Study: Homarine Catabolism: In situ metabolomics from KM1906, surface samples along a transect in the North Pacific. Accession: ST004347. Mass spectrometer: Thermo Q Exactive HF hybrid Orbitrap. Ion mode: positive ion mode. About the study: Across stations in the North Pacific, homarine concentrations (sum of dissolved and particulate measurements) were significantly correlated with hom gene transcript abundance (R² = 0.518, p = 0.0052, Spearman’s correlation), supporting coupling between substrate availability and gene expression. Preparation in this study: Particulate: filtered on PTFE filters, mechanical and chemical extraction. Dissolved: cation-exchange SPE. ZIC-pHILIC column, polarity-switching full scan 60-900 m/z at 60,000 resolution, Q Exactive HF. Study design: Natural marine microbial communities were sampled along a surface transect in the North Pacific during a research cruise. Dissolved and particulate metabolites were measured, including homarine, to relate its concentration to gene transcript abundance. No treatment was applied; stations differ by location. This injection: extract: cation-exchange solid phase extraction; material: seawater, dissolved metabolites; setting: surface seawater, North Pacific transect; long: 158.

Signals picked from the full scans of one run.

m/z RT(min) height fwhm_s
88.076 17.73 3.3e5 47
123.041 17.73 2.3e5 33
111.092 17.80 1.6e5 61
306.852 17.84 3.5e5 25
124.087 17.84 2.4e5 35
284.870 17.86 1.0e6 22
325.897 17.86 2.8e5 21
335.910 17.87 1.6e5 18
61.040 17.89 4.6e5 177
95.050 17.89 3.2e5 34
360.906 17.89 2.0e5 19
524.769 17.92 3.3e5 14
541.796 17.92 1.8e5 15
536.841 17.92 1.6e5 12
257.933 17.93 7.0e6 14
262.888 17.93 2.2e6 19
274.959 17.93 9.5e5 13
514.859 17.93 8.4e5 11
519.814 17.93 6.2e5 12
98.072 17.93 2.2e5 30
307.946 17.93 1.6e5 22
303.915 17.93 1.4e5 19
497.832 17.93 1.2e5 12
279.915 17.95 5.1e5 19
546.751 17.95 2.4e5 15
340.866 17.95 1.4e5 20
75.056 17.98 2.6e5 9
364.836 18.37 2.3e5 13
337.899 18.39 5.8e5 12
342.855 18.39 3.0e5 12
72.081 18.39 2.8e5 8
98.072 18.39 2.2e5 18
386.818 18.39 1.3e5 12
112.062 18.40 2.7e5 7
354.926 18.40 1.9e5 11
359.881 18.40 1.4e5 12
124.087 18.51 2.1e5 20
98.072 18.60 2.4e5 47
88.076 18.63 3.5e5 35
75.056 18.63 2.5e5 65
124.087 18.65 1.9e5 4
137.984 19.07 1.7e5 74
97.992 19.19 3.7e5 313
137.984 19.46 1.7e5 124
75.056 19.47 2.7e5 23
98.072 19.49 2.5e5 21
124.087 19.55 2.0e5 40
400.887 19.63 1.6e5 173
88.076 19.67 3.5e5 76
119.069 19.74 2.4e5 12
141.000 19.78 4.8e5 346
124.087 19.78 2.0e5 4
123.041 19.81 2.5e5 109
72.081 19.89 1.7e5 14
75.056 20.01 2.7e5 53
98.072 20.06 2.5e5 35
98.072 20.15 2.3e5 4
111.092 20.17 2.3e5 150
97.992 20.29 3.7e5 122
98.072 20.31 2.5e5 8
119.069 20.32 2.5e5 58
88.076 20.34 3.2e5 17
144.927 20.36 1.9e5 141
98.072 20.56 2.5e5 17
75.056 20.59 2.8e5 36
61.040 20.60 4.9e5 53
164.930 20.74 1.4e5 200
162.929 20.76 2.2e5 208
118.065 20.91 3.2e6 521
113.108 20.91 3.4e5 45
98.072 20.91 2.8e5 20
72.081 20.91 2.6e5 44
112.062 20.91 2.6e5 12
119.069 20.97 2.7e5 48
203.956 20.99 1.3e5 207
259.147 21.01 5.6e5 98
88.076 21.01 3.5e5 34
75.100 21.05 1.7e5 220
75.056 21.07 2.7e5 9
391.284 21.41 2.8e5 4
144.927 21.42 4.5e5 70
75.056 21.47 2.9e5 32
119.069 21.59 2.3e5 23
128.954 21.65 5.7e6 61
168.946 21.73 7.3e5 46
64.016 21.78 6.4e5 57
104.071 21.85 3.1e5 18
234.918 21.93 1.2e6 43
